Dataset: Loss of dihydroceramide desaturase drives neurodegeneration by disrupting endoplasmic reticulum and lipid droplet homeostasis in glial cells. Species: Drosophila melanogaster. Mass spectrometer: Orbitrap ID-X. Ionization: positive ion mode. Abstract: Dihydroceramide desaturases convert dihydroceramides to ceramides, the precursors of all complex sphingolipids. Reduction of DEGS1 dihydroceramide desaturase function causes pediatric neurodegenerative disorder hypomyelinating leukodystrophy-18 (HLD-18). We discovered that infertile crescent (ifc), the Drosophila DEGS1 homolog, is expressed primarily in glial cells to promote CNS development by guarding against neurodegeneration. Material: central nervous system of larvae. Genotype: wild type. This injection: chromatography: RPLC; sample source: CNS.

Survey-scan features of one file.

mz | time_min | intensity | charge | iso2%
898.785 | 21.74 | 4.4e4 | 1 | -
774.733 | 21.74 | 3.8e4 | 1 | -
814.692 | 21.76 | 2.8e5 | - | -
842.723 | 21.76 | 2.2e5 | 1 | 19
819.647 | 21.76 | 7.1e4 | 1 | 24
1469.020 | 21.76 | 4.9e4 | - | -
841.710 | 21.76 | 4.6e4 | - | -
855.688 | 21.82 | 5.4e4 | 1 | -
839.666 | 21.83 | 2.8e5 | 1 | -
817.610 | 21.83 | 2.7e5 | 1 | 17
882.733 | 21.83 | 9.0e4 | 1 | 30
740.676 | 21.83 | 6.5e4 | 1 | -
833.584 | 21.83 | 4.8e4 | 1 | 24
712.645 | 21.84 | 8.3e4 | 1 | 19
853.681 | 21.84 | 2.5e5 | 1 | -
795.629 | 21.84 | 1.4e5 | 1 | -
866.723 | 21.85 | 1.5e5 | 1 | -
894.754 | 21.85 | 1.0e5 | 1 | -
225.207 | 21.87 | 7.3e4 | - | -
808.739 | 21.87 | 4.4e4 | - | -
743.616 | 21.87 | 4.9e4 | 1 | -
738.661 | 21.88 | 1.7e5 | 1 | 13
766.691 | 21.89 | 1.3e5 | 1 | 14
769.632 | 21.94 | 8.3e4 | 1 | 15
892.739 | 21.94 | 5.2e4 | 1 | -
835.758 | 21.94 | 4.8e4 | 1 | -
792.707 | 21.95 | 2.4e5 | 1 | -
834.754 | 21.96 | 7.7e4 | - | -
848.770 | 21.97 | 5.1e4 | 1 | -
920.311 | 22.11 | 4.6e4 | 1 | 73
795.647 | 22.13 | 1.7e5 | 1 | 17
874.785 | 22.13 | 9.4e4 | 1 | 20
860.770 | 22.14 | 1.2e5 | 1 | -
1021.304 | 22.15 | 1.7e5 | 1 | 88
822.666 | 22.15 | 1.4e5 | - | -
1025.301 | 22.15 | 4.9e4 | 1 | -
837.637 | 22.16 | 5.3e4 | - | -
1024.303 | 22.17 | 8.7e4 | - | -
823.669 | 22.18 | 4.5e4 | - | -
1012.285 | 22.18 | 4.4e4 | 1 | -
821.663 | 22.18 | 2.5e5 | - | -
900.801 | 22.18 | 1.7e5 | 1 | 24
886.785 | 22.19 | 2.5e5 | 1 | 22
846.745 | 22.19 | 1.4e5 | - | -
857.734 | 22.19 | 4.5e4 | 1 | -
883.750 | 22.20 | 7.7e4 | 1 | 19
848.682 | 22.20 | 2.1e5 | - | -
926.817 | 22.21 | 2.5e5 | 1 | 26
864.656 | 22.21 | 5.6e4 | - | -
849.685 | 22.22 | 7.7e4 | - | -
863.652 | 22.23 | 9.1e4 | - | -
873.765 | 22.24 | 5.1e4 | - | -
889.668 | 22.29 | 5.7e4 | 1 | -
938.817 | 22.29 | 2.6e5 | 1 | 22
873.694 | 22.29 | 2.5e5 | 1 | 21
952.832 | 22.29 | 1.7e5 | 1 | 22
909.766 | 22.30 | 4.4e4 | 1 | -
894.754 | 22.40 | 2.4e5 | 1 | -
922.786 | 22.40 | 1.6e5 | 1 | 24
899.710 | 22.41 | 5.3e4 | 1 | -
964.832 | 22.42 | 4.8e4 | - | -
768.703 | 22.43 | 8.3e4 | 1 | -
740.676 | 22.44 | 1.1e5 | 1 | 14
830.723 | 22.46 | 5.1e4 | - | -
837.773 | 22.47 | 7.2e4 | - | -
771.647 | 22.47 | 1.4e5 | 1 | 15
850.786 | 22.48 | 8.6e4 | 1 | 26
836.770 | 22.49 | 1.3e5 | - | -
856.739 | 22.49 | 4.1e4 | 1 | -
876.801 | 22.52 | 1.8e5 | 1 | 25
994.330 | 22.52 | 5.0e4 | 1 | 73
797.663 | 22.53 | 2.8e5 | 1 | 16
813.637 | 22.53 | 5.2e4 | 1 | -
833.735 | 22.53 | 5.0e4 | 1 | -
862.786 | 22.54 | 2.9e5 | 1 | 19
859.750 | 22.58 | 7.2e4 | 1 | 17
902.816 | 22.58 | 3.0e5 | 1 | 24
1086.304 | 22.58 | 8.0e4 | 1 | -
839.652 | 22.58 | 7.8e4 | 1 | 23
1095.322 | 22.60 | 2.5e5 | 1 | 91
908.656 | 22.60 | 4.3e4 | 1 | -
865.668 | 22.70 | 1.5e5 | 1 | 22
934.671 | 22.70 | 5.9e4 | - | -
205.075 | 22.70 | 5.0e4 | - | -
885.765 | 22.71 | 1.7e5 | 1 | -
917.827 | 22.71 | 6.0e4 | - | -
935.674 | 22.73 | 4.5e4 | - | -
880.718 | 22.73 | 1.7e5 | 1 | 29
927.818 | 22.73 | 7.5e4 | - | -
780.707 | 22.73 | 4.5e4 | 1 | -
891.684 | 22.74 | 1.6e5 | 1 | 21
960.687 | 22.74 | 5.6e4 | 1 | 25
911.781 | 22.74 | 1.5e5 | 1 | -
908.749 | 22.74 | 1.1e5 | 1 | 29
878.720 | 22.74 | 4.1e4 | - | -
933.668 | 22.74 | 3.8e4 | - | -
907.729 | 22.75 | 3.9e4 | - | -
901.798 | 22.76 | 1.5e5 | - | -
834.754 | 22.77 | 4.1e4 | - | -
921.744 | 22.77 | 3.8e4 | - | -
